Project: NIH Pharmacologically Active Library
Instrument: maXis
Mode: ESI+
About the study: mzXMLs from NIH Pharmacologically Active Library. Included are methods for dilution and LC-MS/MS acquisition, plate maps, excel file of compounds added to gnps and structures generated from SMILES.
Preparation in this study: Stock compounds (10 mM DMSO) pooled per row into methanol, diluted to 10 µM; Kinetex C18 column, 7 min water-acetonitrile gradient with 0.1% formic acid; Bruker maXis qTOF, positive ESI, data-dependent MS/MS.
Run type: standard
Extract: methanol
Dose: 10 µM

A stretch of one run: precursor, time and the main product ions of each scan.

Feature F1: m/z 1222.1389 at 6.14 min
data <- data.frame(mz_values = c(205.0733, 219.0856, 284.8713, 301.0305, 301.0823, 301.1412, 302.1409, 319.1492, 424.9018, 621.0304, 718.6205, 808.7404, 825.2323, 860.9742, 891.4736, 964.1058, 1007.1368, 1134.5474),
  intensity_values = c(140, 134, 168, 128, 209, 1000, 153, 112, 156, 118, 131, 109, 128, 156, 137, 112, 128, 125))

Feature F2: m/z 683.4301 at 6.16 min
data <- data.frame(mz_values = c(117.1310, 159.1124, 202.9043, 225.2081, 243.8896, 287.1331, 308.1791, 340.3210, 389.2156, 392.2056, 408.2754, 419.2247, 497.3136, 566.5172, 633.7675, 642.3040, 680.4541, 683.4351),
  intensity_values = c(96, 114, 121, 111, 89, 106, 91, 156, 91, 111, 89, 114, 114, 138, 123, 126, 99, 1000))

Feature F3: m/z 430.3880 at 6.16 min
data <- data.frame(mz_values = c(172.8931, 195.0993, 197.1145, 214.1526, 238.1610, 240.1709, 246.1077, 259.1945, 289.3023, 295.1885, 303.1163, 305.8600, 311.2927, 312.2904, 313.1817, 316.0270, 324.3297, 354.1464),
  intensity_values = c(239, 206, 239, 206, 217, 211, 256, 311, 283, 250, 233, 267, 1000, 228, 228, 217, 206, 272))

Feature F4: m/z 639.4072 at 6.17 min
data <- data.frame(mz_values = c(111.0431, 171.0585, 196.0792, 224.1492, 229.1832, 253.1833, 273.1299, 276.9323, 290.9161, 317.1923, 389.1726, 418.7946, 430.1777, 499.8247, 513.2811, 549.4797, 553.2869, 639.4075),
  intensity_values = c(78, 86, 71, 86, 63, 68, 63, 73, 63, 66, 75, 71, 63, 66, 92, 70, 81, 1000))

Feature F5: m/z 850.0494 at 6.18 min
data <- data.frame(mz_values = c(147.0608, 236.9616, 248.9072, 307.8649, 308.1373, 355.0836, 359.9306, 388.9920, 460.9941, 469.3217, 471.0739, 476.9541, 499.2197, 513.2449, 542.9952, 805.2292, 807.9985, 808.9973),
  intensity_values = c(220, 178, 192, 178, 192, 206, 210, 182, 210, 187, 285, 243, 248, 234, 257, 206, 1000, 336))

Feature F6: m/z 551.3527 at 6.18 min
data <- data.frame(mz_values = c(135.9726, 155.9800, 173.1917, 185.2224, 186.0793, 199.1035, 202.0831, 259.1123, 265.8667, 312.1049, 312.9036, 321.9350, 338.8758, 351.9290, 465.2440, 466.2384, 507.2699, 551.3530),
  intensity_values = c(105, 98, 98, 113, 103, 105, 113, 113, 135, 96, 98, 214, 98, 96, 194, 152, 105, 1000))

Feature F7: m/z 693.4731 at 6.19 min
data <- data.frame(mz_values = c(133.0891, 173.1314, 220.9366, 275.0773, 298.9518, 301.1530, 341.2652, 346.8879, 364.0924, 396.9738, 431.7189, 525.2862, 560.6160, 626.7126, 628.2182, 674.5326, 690.6941, 693.4724),
  intensity_values = c(165, 158, 147, 147, 126, 144, 193, 151, 126, 126, 165, 154, 161, 186, 130, 193, 144, 1000))

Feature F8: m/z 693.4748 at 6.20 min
data <- data.frame(mz_values = c(133.0871, 165.0903, 167.0679, 280.0811, 280.8878, 293.0315, 321.2105, 359.9269, 363.1664, 366.1918, 413.2493, 418.7295, 419.2672, 420.1856, 525.2908, 681.2745, 691.4110, 693.4814),
  intensity_values = c(224, 173, 145, 196, 169, 157, 149, 153, 173, 192, 161, 212, 161, 161, 153, 177, 145, 1000))

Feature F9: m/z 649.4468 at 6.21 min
data <- data.frame(mz_values = c(123.1186, 202.1057, 213.9372, 291.2319, 320.8432, 357.1456, 385.2289, 396.1534, 419.1776, 424.0203, 433.9384, 447.2314, 482.2456, 555.0410, 570.1521, 634.2590, 647.5002, 649.4482),
  intensity_values = c(117, 76, 72, 78, 82, 76, 91, 99, 93, 72, 89, 85, 87, 82, 72, 80, 83, 1000))

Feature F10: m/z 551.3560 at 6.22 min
data <- data.frame(mz_values = c(79.9248, 95.0087, 98.0691, 156.0794, 166.9829, 171.0603, 181.1038, 214.2662, 272.9291, 303.1544, 304.1324, 354.3350, 370.9296, 378.0318, 452.9992, 489.4929, 545.9719, 551.3534),
  intensity_values = c(119, 175, 107, 129, 117, 127, 140, 142, 112, 104, 129, 122, 119, 104, 107, 119, 117, 1000))

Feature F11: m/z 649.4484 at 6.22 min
data <- data.frame(mz_values = c(234.9864, 273.9132, 296.8425, 312.8190, 314.8923, 341.2283, 346.9841, 355.4098, 422.2718, 444.5456, 450.1232, 472.1110, 511.1546, 526.2535, 545.3489, 577.2596, 646.5480, 649.4550),
  intensity_values = c(115, 126, 126, 154, 140, 146, 123, 120, 182, 123, 120, 137, 120, 126, 129, 123, 118, 1000))

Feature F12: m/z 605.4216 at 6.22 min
data <- data.frame(mz_values = c(115.0744, 130.9898, 147.0776, 170.9541, 180.2023, 213.0153, 228.1357, 292.9223, 315.1928, 316.2011, 327.2202, 396.1571, 481.9351, 495.7835, 532.9085, 540.8544, 602.5012, 605.4222),
  intensity_values = c(70, 64, 78, 75, 76, 67, 64, 86, 240, 251, 69, 70, 70, 80, 64, 78, 83, 1000))

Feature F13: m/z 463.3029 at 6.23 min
data <- data.frame(mz_values = c(119.0885, 122.0365, 152.9597, 183.1828, 218.9029, 223.8333, 223.9644, 242.1800, 284.1729, 308.2175, 335.1014, 377.1935, 385.2971, 409.1640, 414.8123, 422.0551, 427.3792, 463.3015),
  intensity_values = c(213, 122, 137, 140, 128, 172, 122, 175, 134, 125, 137, 149, 175, 137, 128, 140, 155, 1000))

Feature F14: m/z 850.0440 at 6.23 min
data <- data.frame(mz_values = c(145.0906, 237.9399, 253.9629, 256.9691, 274.3152, 288.9131, 335.8451, 359.9607, 384.9318, 391.9612, 449.9543, 521.9385, 568.1290, 675.9976, 689.9930, 781.5103, 807.9946, 809.0219),
  intensity_values = c(220, 183, 220, 216, 199, 199, 216, 307, 170, 183, 183, 166, 212, 199, 224, 170, 1000, 299))

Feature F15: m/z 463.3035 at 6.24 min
data <- data.frame(mz_values = c(127.0359, 160.9910, 167.9487, 170.0938, 192.0670, 205.0732, 215.0833, 218.0585, 234.0932, 243.1100, 244.1134, 250.9648, 270.0105, 365.1372, 384.1589, 387.2429, 422.8035, 463.3018),
  intensity_values = c(176, 109, 156, 139, 166, 152, 159, 136, 179, 116, 139, 172, 149, 116, 166, 195, 146, 1000))

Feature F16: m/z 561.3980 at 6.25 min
data <- data.frame(mz_values = c(172.1010, 184.9812, 195.9118, 230.1543, 301.1354, 342.9509, 393.2151, 417.6749, 429.2037, 482.7261, 496.1689, 499.8243, 507.4981, 516.2971, 519.0957, 559.2451, 559.7206, 561.3986),
  intensity_values = c(56, 63, 52, 57, 61, 57, 50, 77, 50, 59, 53, 53, 60, 89, 78, 52, 50, 1000))

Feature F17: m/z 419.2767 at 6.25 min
data <- data.frame(mz_values = c(83.0110, 91.0581, 96.9821, 108.0764, 203.0205, 217.9791, 224.0804, 237.1238, 256.1401, 261.0176, 282.7352, 293.1334, 294.9149, 319.1909, 365.1638, 402.9680, 417.2316, 419.2771),
  intensity_values = c(149, 208, 186, 156, 123, 149, 160, 141, 219, 178, 160, 126, 138, 134, 167, 134, 171, 1000))

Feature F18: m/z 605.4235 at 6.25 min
data <- data.frame(mz_values = c(159.1126, 242.1180, 288.2132, 296.9933, 299.0893, 302.2125, 305.1259, 315.1854, 320.8679, 321.2138, 326.2919, 359.1680, 359.2774, 386.3192, 401.1681, 430.5201, 500.1180, 605.4225),
  intensity_values = c(130, 144, 173, 152, 170, 137, 188, 361, 141, 134, 134, 159, 155, 141, 191, 148, 184, 1000))

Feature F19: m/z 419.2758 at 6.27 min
data <- data.frame(mz_values = c(76.0669, 123.1163, 141.8389, 144.0854, 149.0216, 159.1152, 196.1038, 234.8613, 235.8629, 293.1324, 313.2063, 329.2287, 349.2902, 355.2297, 363.1927, 365.1868, 417.2440, 419.2810),
  intensity_values = c(327, 260, 273, 291, 255, 260, 279, 279, 327, 327, 279, 267, 242, 321, 242, 309, 315, 1000))

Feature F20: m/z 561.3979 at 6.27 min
data <- data.frame(mz_values = c(164.9828, 182.0773, 204.9763, 220.9454, 236.7532, 265.0753, 278.1855, 283.2241, 289.1432, 303.1302, 349.0039, 378.9882, 385.2403, 388.2743, 395.9749, 407.6562, 478.1543, 561.3994),
  intensity_values = c(204, 199, 152, 242, 246, 156, 237, 156, 175, 175, 161, 190, 161, 208, 190, 190, 256, 1000))

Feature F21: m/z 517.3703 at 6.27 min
data <- data.frame(mz_values = c(156.9808, 165.0570, 172.1167, 182.1123, 187.9546, 233.2019, 242.7967, 299.0894, 309.1302, 313.1993, 328.1425, 345.9690, 355.4173, 371.1591, 420.4292, 441.1613, 511.7667, 517.3702),
  intensity_values = c(91, 100, 68, 76, 100, 67, 94, 96, 70, 85, 68, 83, 79, 74, 61, 67, 72, 1000))

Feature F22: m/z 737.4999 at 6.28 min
data <- data.frame(mz_values = c(103.9596, 123.9613, 207.0246, 293.2324, 302.2887, 321.9206, 328.1497, 394.9973, 405.1445, 492.1605, 503.1316, 517.1523, 517.2745, 527.8206, 567.0810, 701.3424, 707.7877, 737.4989),
  intensity_values = c(328, 328, 344, 272, 368, 296, 408, 368, 304, 272, 312, 320, 360, 312, 280, 312, 320, 1000))

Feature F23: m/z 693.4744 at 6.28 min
data <- data.frame(mz_values = c(119.0907, 139.1167, 266.7922, 270.9926, 308.8643, 327.9226, 339.2450, 413.2639, 417.8540, 442.8769, 456.8878, 478.8117, 499.7711, 639.5779, 654.6808, 685.3322, 687.9764, 693.4659),
  intensity_values = c(103, 75, 79, 75, 79, 73, 79, 120, 79, 87, 73, 86, 86, 79, 79, 99, 96, 1000))

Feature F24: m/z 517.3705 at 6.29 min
data <- data.frame(mz_values = c(95.0630, 197.0194, 209.9414, 270.1871, 279.0061, 281.9493, 289.0180, 319.9381, 322.0991, 333.1513, 339.1871, 345.2289, 356.1643, 412.2138, 475.1950, 485.2877, 515.3615, 517.3734),
  intensity_values = c(163, 144, 167, 137, 163, 137, 163, 133, 178, 174, 133, 167, 170, 163, 141, 167, 133, 1000))

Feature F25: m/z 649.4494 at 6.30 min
data <- data.frame(mz_values = c(113.1100, 143.1194, 228.9782, 260.9694, 262.0670, 300.3435, 313.1253, 313.1746, 371.1289, 390.2725, 392.2410, 402.0976, 405.2046, 412.2906, 517.2835, 537.3837, 642.4450, 649.4510),
  intensity_values = c(52, 38, 39, 44, 46, 51, 40, 38, 52, 44, 43, 51, 55, 57, 58, 44, 40, 1000))

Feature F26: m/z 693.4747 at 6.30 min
data <- data.frame(mz_values = c(219.9731, 279.1956, 301.1409, 345.2437, 350.8356, 395.1634, 399.1099, 414.8284, 488.0319, 498.7348, 534.3751, 561.4454, 594.3409, 624.3974, 676.4254, 691.4680, 691.8501, 693.4710),
  intensity_values = c(196, 252, 187, 192, 154, 229, 131, 182, 150, 164, 238, 150, 168, 145, 159, 131, 210, 1000))

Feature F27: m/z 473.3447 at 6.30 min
data <- data.frame(mz_values = c(97.9883, 179.1058, 182.9997, 184.1619, 220.9720, 254.9121, 259.0086, 293.1710, 305.1536, 335.1669, 406.3111, 409.1243, 411.9310, 450.1231, 451.8815, 453.2914, 471.2464, 473.3429),
  intensity_values = c(106, 106, 149, 109, 117, 157, 106, 109, 126, 114, 103, 117, 117, 106, 126, 126, 103, 1000))

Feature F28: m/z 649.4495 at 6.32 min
data <- data.frame(mz_values = c(96.8645, 195.9396, 216.9283, 230.8099, 253.0658, 303.1577, 304.1912, 319.1801, 326.2594, 331.9860, 336.2644, 339.1480, 369.0993, 375.1964, 379.2021, 460.0496, 461.1474, 649.4443),
  intensity_values = c(182, 201, 201, 220, 196, 172, 196, 249, 225, 187, 172, 268, 263, 196, 187, 211, 211, 1000))

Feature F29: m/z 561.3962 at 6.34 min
data <- data.frame(mz_values = c(155.0417, 170.1794, 215.9445, 229.1257, 292.7008, 293.1714, 294.1616, 294.1941, 310.1457, 319.1482, 325.0958, 325.1819, 395.4759, 414.9824, 450.3257, 496.1689, 542.2390, 561.3951),
  intensity_values = c(49, 60, 52, 52, 44, 163, 59, 49, 55, 47, 46, 53, 58, 60, 48, 62, 49, 1000))

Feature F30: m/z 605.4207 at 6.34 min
data <- data.frame(mz_values = c(107.9647, 156.9758, 157.0805, 174.9930, 192.8760, 262.9182, 283.9077, 317.8340, 327.1625, 331.1743, 334.1401, 365.1448, 509.4593, 537.9373, 538.1959, 603.3903, 603.4340, 605.4157),
  intensity_values = c(149, 207, 169, 182, 145, 136, 128, 132, 178, 161, 194, 161, 141, 161, 145, 207, 128, 1000))

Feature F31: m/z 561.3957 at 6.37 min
data <- data.frame(mz_values = c(123.1228, 154.1014, 185.9461, 224.9453, 236.1288, 253.2148, 256.9338, 269.2457, 291.2282, 317.7417, 333.1258, 354.2998, 382.8765, 425.1230, 504.3196, 525.8287, 559.4120, 561.3946),
  intensity_values = c(207, 188, 202, 197, 216, 174, 216, 174, 193, 211, 221, 235, 193, 193, 239, 291, 244, 1000))

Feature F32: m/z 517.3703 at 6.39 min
data <- data.frame(mz_values = c(117.0944, 174.0728, 174.8746, 175.1353, 182.8005, 242.2450, 248.9698, 272.8009, 275.2786, 294.9458, 315.0406, 335.3784, 372.1649, 456.2031, 484.9239, 488.3090, 491.2823, 517.3698),
  intensity_values = c(133, 114, 121, 149, 117, 124, 124, 133, 162, 124, 121, 136, 149, 133, 136, 140, 149, 1000))

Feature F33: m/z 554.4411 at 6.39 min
data <- data.frame(mz_values = c(102.0938, 115.9621, 123.1169, 128.1083, 159.1327, 230.9521, 239.2711, 255.1696, 256.8988, 283.2672, 284.2654, 300.2849, 301.2203, 319.8669, 340.3204, 373.7331, 413.8602, 554.4465),
  intensity_values = c(334, 167, 172, 119, 131, 107, 141, 110, 112, 919, 320, 150, 115, 115, 1000, 141, 117, 117))

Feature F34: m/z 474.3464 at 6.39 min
data <- data.frame(mz_values = c(102.0668, 115.9642, 129.9803, 165.0391, 184.1377, 201.0600, 229.0807, 290.0171, 295.1201, 313.2063, 322.9034, 370.8376, 371.3538, 392.1149, 410.2927, 413.9250, 428.1448, 474.3463),
  intensity_values = c(220, 181, 168, 177, 254, 194, 159, 203, 207, 164, 164, 185, 216, 203, 151, 177, 181, 1000))

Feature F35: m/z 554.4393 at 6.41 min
data <- data.frame(mz_values = c(141.9053, 216.9197, 238.9541, 268.1366, 283.2571, 295.1783, 298.0783, 312.8542, 340.3193, 347.9116, 357.7550, 373.8717, 376.2499, 395.3376, 496.2755, 497.0473, 513.4025, 519.8354),
  intensity_values = c(449, 408, 582, 459, 796, 449, 531, 459, 1000, 500, 449, 459, 510, 490, 398, 398, 490, 541))

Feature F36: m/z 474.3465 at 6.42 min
data <- data.frame(mz_values = c(123.1163, 145.9621, 149.0222, 161.0593, 166.0865, 184.8839, 186.0765, 204.9849, 218.9647, 221.0785, 317.1780, 327.2310, 339.1688, 347.1955, 351.1302, 397.1402, 424.4874, 474.3522),
  intensity_values = c(418, 388, 337, 418, 510, 296, 388, 388, 562, 429, 562, 490, 367, 531, 408, 327, 439, 1000))

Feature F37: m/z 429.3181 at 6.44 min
data <- data.frame(mz_values = c(111.1185, 117.9379, 131.0854, 172.1114, 176.0953, 216.0645, 223.9196, 226.9587, 232.1362, 252.1138, 255.2998, 256.2993, 271.9336, 288.1456, 311.3035, 363.1811, 391.0277, 429.3135),
  intensity_values = c(201, 211, 221, 265, 191, 235, 191, 191, 206, 177, 201, 245, 152, 221, 240, 162, 177, 1000))

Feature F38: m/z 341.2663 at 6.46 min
data <- data.frame(mz_values = c(107.0896, 142.0784, 148.8157, 158.0874, 235.9269, 255.1058, 264.1362, 284.2666, 293.1640, 335.9543, 341.2659),
  intensity_values = c(317, 365, 428, 294, 341, 294, 357, 302, 246, 198, 1000))

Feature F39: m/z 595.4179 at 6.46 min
data <- data.frame(mz_values = c(101.9863, 111.1171, 159.9849, 177.0182, 209.0627, 215.9708, 219.1678, 245.7986, 290.9396, 302.2608, 304.0420, 307.2188, 309.1255, 309.2019, 310.2057, 311.2052, 311.2591, 552.3708),
  intensity_values = c(77, 73, 55, 55, 67, 78, 52, 57, 60, 55, 68, 65, 56, 1000, 359, 76, 108, 52))

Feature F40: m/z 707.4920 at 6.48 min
data <- data.frame(mz_values = c(143.1171, 204.0513, 262.1153, 289.9560, 302.8807, 317.1071, 320.8109, 349.9713, 355.2184, 369.1913, 374.8189, 393.2192, 454.9583, 522.7663, 525.2880, 534.7847, 535.1760, 707.4922),
  intensity_values = c(156, 96, 134, 129, 113, 118, 105, 126, 110, 99, 94, 102, 134, 118, 121, 99, 94, 1000))

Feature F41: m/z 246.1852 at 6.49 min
data <- data.frame(mz_values = c(103.8723, 107.0753, 118.9778, 132.9515, 150.0127, 156.8886, 158.1100, 163.0100, 171.0061, 172.0854, 174.0911, 174.1305, 175.0905, 211.0156, 214.1234, 216.1318, 230.1496, 231.1575),
  intensity_values = c(247, 267, 293, 300, 233, 240, 293, 300, 287, 320, 240, 280, 127, 247, 267, 240, 1000, 727))

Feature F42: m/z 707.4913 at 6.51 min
data <- data.frame(mz_values = c(79.0660, 123.0456, 125.9437, 159.1152, 365.1869, 365.9099, 371.0638, 376.2307, 376.2577, 378.2524, 379.1588, 391.0437, 409.8333, 449.1484, 473.2924, 494.4107, 666.5336, 707.4971),
  intensity_values = c(514, 878, 635, 567, 622, 919, 608, 581, 514, 514, 595, 622, 622, 581, 541, 527, 567, 1000))

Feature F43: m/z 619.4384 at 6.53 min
data <- data.frame(mz_values = c(163.1118, 206.1921, 240.1185, 249.0830, 257.0712, 279.1325, 286.9612, 311.9431, 340.2768, 392.7104, 403.1081, 407.2065, 472.2408, 544.7868, 554.3189, 556.2559, 617.4445, 619.4391),
  intensity_values = c(36, 42, 34, 35, 41, 47, 37, 37, 41, 46, 40, 38, 43, 35, 39, 44, 44, 1000))

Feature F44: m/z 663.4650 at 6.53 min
data <- data.frame(mz_values = c(102.1392, 112.9640, 125.9883, 234.8492, 265.9607, 303.9174, 321.1855, 329.2541, 399.1736, 414.8691, 465.9042, 488.4367, 496.2801, 531.1549, 551.3099, 581.9941, 609.2669, 663.4645),
  intensity_values = c(204, 191, 200, 287, 165, 174, 161, 191, 265, 204, 174, 170, 191, 187, 244, 204, 178, 1000))

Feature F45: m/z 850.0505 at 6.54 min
data <- data.frame(mz_values = c(247.2018, 256.9627, 258.9532, 262.1766, 283.0802, 290.2070, 369.2144, 395.1477, 414.9421, 563.9810, 571.9259, 582.8491, 602.7994, 605.2843, 675.9824, 807.9932, 808.9984, 809.9882),
  intensity_values = c(186, 225, 220, 216, 233, 191, 182, 254, 203, 186, 203, 178, 186, 178, 225, 1000, 445, 195))

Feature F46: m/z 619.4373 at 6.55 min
data <- data.frame(mz_values = c(53.0483, 189.1297, 197.1061, 214.8492, 278.9895, 289.1568, 311.1456, 322.2599, 339.2845, 345.1809, 412.9214, 421.2377, 509.6527, 535.0701, 543.6584, 593.3855, 617.4591, 619.4371),
  intensity_values = c(103, 86, 84, 107, 119, 115, 103, 88, 86, 100, 100, 84, 94, 94, 84, 128, 86, 1000))

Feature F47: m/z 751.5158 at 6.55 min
data <- data.frame(mz_values = c(142.9671, 205.1018, 253.1800, 326.1051, 343.2460, 380.1398, 380.1864, 385.1818, 427.7536, 439.3614, 475.2341, 523.2397, 536.3047, 580.3242, 631.2846, 642.2081, 713.9540, 751.5161),
  intensity_values = c(125, 118, 151, 122, 138, 128, 168, 135, 155, 145, 118, 112, 118, 135, 168, 191, 115, 1000))

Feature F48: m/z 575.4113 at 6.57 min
data <- data.frame(mz_values = c(109.0616, 123.1185, 184.8839, 213.0879, 220.8596, 237.1454, 258.8805, 300.2401, 305.8356, 309.2072, 329.0807, 393.2018, 407.8773, 441.0694, 483.8245, 517.3380, 565.1821, 575.4124),
  intensity_values = c(81, 89, 67, 89, 82, 67, 74, 65, 87, 70, 67, 68, 70, 72, 75, 67, 81, 1000))

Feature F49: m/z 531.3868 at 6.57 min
data <- data.frame(mz_values = c(97.0606, 162.1346, 173.0816, 189.0531, 313.1958, 342.2565, 349.1896, 351.7795, 383.1221, 406.4236, 453.8299, 475.2515, 478.2370, 486.1125, 500.8084, 503.3772, 504.6775, 531.3868),
  intensity_values = c(71, 67, 61, 55, 71, 69, 59, 74, 61, 63, 63, 55, 67, 66, 58, 61, 56, 1000))

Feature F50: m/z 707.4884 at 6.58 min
data <- data.frame(mz_values = c(66.9298, 250.1836, 257.2180, 274.8660, 286.0212, 319.1555, 335.0905, 341.3275, 350.1985, 369.1263, 389.1214, 404.0197, 419.8582, 439.2780, 474.1197, 577.0971, 608.4270, 707.4858),
  intensity_values = c(88, 78, 88, 78, 102, 76, 92, 90, 76, 114, 80, 84, 126, 78, 90, 90, 122, 1000))

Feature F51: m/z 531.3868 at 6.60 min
data <- data.frame(mz_values = c(152.0724, 165.0520, 184.8785, 191.1085, 203.1058, 207.0676, 241.1962, 244.7391, 266.0972, 309.2004, 337.0354, 352.3772, 367.2819, 373.1257, 423.2051, 429.0639, 443.2166, 531.3859),
  intensity_values = c(82, 79, 77, 89, 104, 75, 75, 110, 79, 90, 70, 77, 70, 75, 74, 90, 74, 1000))

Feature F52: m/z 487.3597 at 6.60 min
data <- data.frame(mz_values = c(132.0856, 162.0941, 163.0000, 199.1092, 220.1711, 241.2487, 262.2509, 325.1428, 331.2217, 383.1496, 401.1645, 405.2570, 413.2534, 427.8733, 438.7403, 482.3724, 483.9124, 487.3549),
  intensity_values = c(86, 91, 84, 93, 99, 101, 76, 91, 82, 88, 105, 86, 80, 118, 74, 88, 72, 1000))

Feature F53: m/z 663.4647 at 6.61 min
data <- data.frame(mz_values = c(130.9967, 178.9462, 252.8763, 305.2548, 311.1985, 325.2720, 377.2343, 390.9691, 397.1999, 410.0551, 428.7960, 433.2753, 439.1897, 494.8225, 546.5583, 565.8308, 647.4243, 663.4650),
  intensity_values = c(86, 84, 71, 80, 78, 76, 75, 71, 78, 80, 99, 86, 90, 76, 75, 84, 90, 1000))

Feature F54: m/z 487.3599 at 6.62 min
data <- data.frame(mz_values = c(52.9122, 98.9759, 109.0990, 122.0960, 159.0650, 175.1447, 184.1323, 184.8947, 186.8158, 189.0148, 208.0712, 232.2122, 357.1455, 372.7720, 374.0412, 420.1928, 485.7880, 487.3558),
  intensity_values = c(105, 96, 110, 105, 98, 101, 92, 94, 110, 101, 103, 101, 92, 112, 119, 135, 117, 1000))

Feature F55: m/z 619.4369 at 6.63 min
data <- data.frame(mz_values = c(107.0506, 155.0641, 290.0816, 292.8373, 333.2823, 335.0651, 346.0284, 357.3374, 370.8684, 371.9539, 375.2277, 388.2477, 435.9099, 471.4541, 499.2775, 545.6234, 554.3425, 619.4382),
  intensity_values = c(80, 80, 64, 64, 85, 80, 59, 73, 61, 85, 91, 63, 96, 74, 71, 74, 64, 1000))

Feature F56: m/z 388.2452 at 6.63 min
data <- data.frame(mz_values = c(95.0825, 131.0737, 131.0860, 132.0833, 134.0969, 148.1134, 149.0988, 166.0071, 167.1029, 176.1084, 194.1169, 207.0361, 216.1021, 217.1045, 218.7999, 276.1179, 277.1145, 388.2498),
  intensity_values = c(310, 266, 277, 293, 299, 641, 250, 272, 375, 495, 429, 299, 603, 277, 337, 1000, 304, 707))

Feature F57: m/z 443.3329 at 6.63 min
data <- data.frame(mz_values = c(127.1146, 128.9540, 157.1031, 163.1525, 164.9906, 182.9809, 206.2007, 227.2109, 227.8023, 242.2482, 260.1407, 261.1315, 282.9229, 316.8308, 368.2819, 391.8629, 439.7288, 443.3329),
  intensity_values = c(117, 94, 101, 94, 117, 96, 149, 94, 119, 94, 119, 92, 92, 103, 124, 101, 110, 1000))

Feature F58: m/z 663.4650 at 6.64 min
data <- data.frame(mz_values = c(107.0527, 276.3401, 280.8411, 309.2143, 320.8361, 326.2814, 346.7841, 367.1712, 383.1255, 388.2485, 400.1844, 440.1880, 477.8934, 493.2034, 551.0811, 563.3715, 607.3525, 626.0998),
  intensity_values = c(622, 478, 555, 467, 555, 467, 455, 533, 455, 1000, 555, 511, 567, 478, 500, 467, 478, 478))

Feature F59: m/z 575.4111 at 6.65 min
data <- data.frame(mz_values = c(123.0434, 149.0295, 261.1238, 296.9042, 301.1099, 302.2059, 305.1503, 309.2080, 337.1412, 340.9893, 341.1842, 360.8864, 372.1534, 378.1479, 458.3056, 529.1660, 538.1777, 575.4130),
  intensity_values = c(95, 81, 85, 81, 89, 93, 79, 105, 73, 99, 89, 73, 89, 81, 85, 81, 79, 1000))

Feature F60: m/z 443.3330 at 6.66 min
data <- data.frame(mz_values = c(124.0899, 157.0781, 161.0618, 177.1773, 214.0157, 235.1329, 294.8467, 302.1434, 311.8517, 322.7246, 325.3508, 344.2202, 371.1098, 438.0983, 439.1983, 441.3453, 441.3913, 443.3346),
  intensity_values = c(271, 254, 254, 243, 193, 265, 204, 177, 215, 210, 210, 215, 215, 215, 249, 193, 210, 1000))

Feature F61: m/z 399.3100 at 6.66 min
data <- data.frame(mz_values = c(110.1075, 121.0886, 135.0967, 139.8878, 146.1040, 149.1340, 156.1491, 175.0168, 191.0589, 197.0111, 241.0570, 249.1426, 269.1316, 271.9633, 296.1365, 311.2826, 355.2035, 399.3120),
  intensity_values = c(132, 165, 267, 143, 198, 234, 220, 282, 143, 135, 201, 135, 157, 139, 165, 157, 135, 1000))

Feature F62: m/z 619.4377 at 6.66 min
data <- data.frame(mz_values = c(97.0645, 133.0847, 164.1250, 184.8893, 237.1248, 248.0412, 338.1506, 343.1317, 367.1368, 374.7766, 390.9886, 403.4718, 417.8500, 451.2514, 518.3254, 559.3206, 617.2614, 619.4388),
  intensity_values = c(413, 468, 349, 523, 404, 367, 367, 358, 358, 367, 395, 404, 486, 367, 542, 385, 395, 1000))

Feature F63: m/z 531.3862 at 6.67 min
data <- data.frame(mz_values = c(109.1032, 153.0951, 155.0840, 193.0227, 230.0397, 256.1658, 269.0239, 272.9819, 273.1825, 301.1998, 311.1914, 486.4243, 488.3181, 504.5212, 510.6645, 517.3563, 529.7340, 531.3856),
  intensity_values = c(71, 79, 74, 81, 87, 74, 71, 79, 89, 71, 71, 73, 79, 71, 79, 83, 78, 1000))

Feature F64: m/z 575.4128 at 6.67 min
data <- data.frame(mz_values = c(115.9643, 139.0065, 188.9848, 289.1501, 296.0990, 319.2160, 329.1855, 390.1667, 396.3911, 404.1919, 447.2692, 458.9622, 483.2208, 496.3733, 500.4034, 572.0308, 573.3749, 575.4105),
  intensity_values = c(172, 211, 206, 172, 172, 172, 187, 163, 196, 211, 244, 215, 182, 163, 182, 191, 211, 1000))

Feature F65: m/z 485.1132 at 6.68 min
data <- data.frame(mz_values = c(130.9329, 149.1317, 159.1906, 185.0599, 191.1167, 193.1140, 205.9693, 207.0218, 214.8523, 247.8689, 296.8221, 329.2397, 338.1690, 381.4100, 397.2118, 431.1856, 453.3892, 483.3792),
  intensity_values = c(702, 807, 807, 965, 666, 912, 1000, 772, 666, 754, 737, 772, 807, 772, 877, 965, 860, 877))

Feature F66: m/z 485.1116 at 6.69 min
data <- data.frame(mz_values = c(107.0877, 119.0864, 149.0636, 177.1111, 223.0272, 223.0718, 229.0356, 259.0664, 262.8281, 279.0528, 280.9745, 289.0114, 295.0930, 301.1065, 301.1515, 379.1667, 387.2472, 465.3718),
  intensity_values = c(900, 860, 960, 780, 860, 760, 940, 900, 820, 760, 900, 960, 1000, 780, 840, 860, 820, 780))

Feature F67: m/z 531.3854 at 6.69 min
data <- data.frame(mz_values = c(119.0799, 129.0789, 139.9514, 169.0106, 225.0739, 256.1722, 263.1573, 265.1500, 309.1223, 410.7163, 445.1755, 487.3290, 491.3223, 493.3316, 509.7294, 528.9510, 529.3127, 531.3851),
  intensity_values = c(106, 77, 79, 79, 85, 100, 79, 90, 81, 71, 81, 75, 87, 96, 79, 83, 92, 1000))

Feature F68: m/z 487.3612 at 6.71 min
data <- data.frame(mz_values = c(117.1332, 118.0570, 121.0689, 123.0435, 124.9673, 135.9633, 165.0954, 179.0020, 179.1405, 197.0950, 202.1086, 205.1988, 270.9763, 293.1098, 309.1898, 319.9241, 408.8267, 487.3588),
  intensity_values = c(130, 102, 136, 106, 104, 112, 97, 108, 93, 86, 99, 121, 93, 91, 91, 91, 97, 1000))

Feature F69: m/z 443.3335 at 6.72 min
data <- data.frame(mz_values = c(121.1039, 136.0980, 187.9137, 203.1426, 214.1585, 272.1309, 290.2308, 317.1888, 320.3835, 361.1815, 362.0975, 379.1860, 382.2501, 391.1619, 428.1409, 438.7152, 443.3289),
  intensity_values = c(67, 94, 101, 77, 55, 79, 84, 101, 50, 99, 103, 34, 77, 79, 89, 43, 1000))

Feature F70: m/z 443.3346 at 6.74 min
data <- data.frame(mz_values = c(137.0353, 142.0168, 172.9691, 186.0902, 237.2313, 245.1035, 276.2107, 285.1837, 301.1411, 307.1075, 327.2384, 331.1565, 341.1071, 352.3136, 384.2489, 384.3191, 421.2011, 443.3311),
  intensity_values = c(90, 90, 97, 82, 80, 97, 90, 104, 92, 87, 82, 73, 102, 77, 75, 123, 107, 1000))

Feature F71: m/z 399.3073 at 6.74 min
data <- data.frame(mz_values = c(115.9640, 152.0405, 158.9772, 171.0739, 178.8769, 185.1249, 216.1963, 217.0546, 262.8700, 285.1031, 292.3504, 296.1161, 323.3472, 330.2552, 331.2180, 335.1416, 358.1656, 399.3070),
  intensity_values = c(89, 122, 99, 107, 97, 99, 102, 127, 86, 99, 104, 86, 107, 109, 86, 125, 99, 1000))

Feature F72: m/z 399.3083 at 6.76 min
data <- data.frame(mz_values = c(100.0241, 107.0897, 110.9779, 118.0698, 160.9758, 185.1112, 190.9982, 193.0004, 196.1069, 209.1174, 252.1106, 257.1700, 260.8761, 273.1790, 287.2577, 312.3122, 385.2597, 399.3051),
  intensity_values = c(220, 173, 208, 192, 227, 192, 196, 173, 165, 208, 165, 196, 208, 173, 169, 192, 196, 1000))

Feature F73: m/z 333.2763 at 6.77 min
data <- data.frame(mz_values = c(91.0524, 100.9118, 106.0664, 120.0613, 135.0804, 158.9344, 189.0667, 195.0937, 208.1974, 215.9826, 236.1380, 240.2754, 240.3035, 241.2670, 273.2415, 331.1454, 331.2047, 333.2784),
  intensity_values = c(771, 362, 486, 267, 390, 543, 438, 238, 352, 48, 295, 1000, 324, 409, 133, 286, 514, 362))

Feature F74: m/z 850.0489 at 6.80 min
data <- data.frame(mz_values = c(99.0175, 118.9995, 133.0847, 216.9637, 226.9589, 227.9345, 230.9220, 291.9286, 293.6791, 300.8613, 374.3026, 376.3080, 389.2315, 496.8390, 563.9433, 656.0008, 807.9988, 847.4959),
  intensity_values = c(180, 161, 161, 192, 161, 200, 192, 255, 227, 173, 243, 173, 184, 216, 318, 235, 1000, 169))
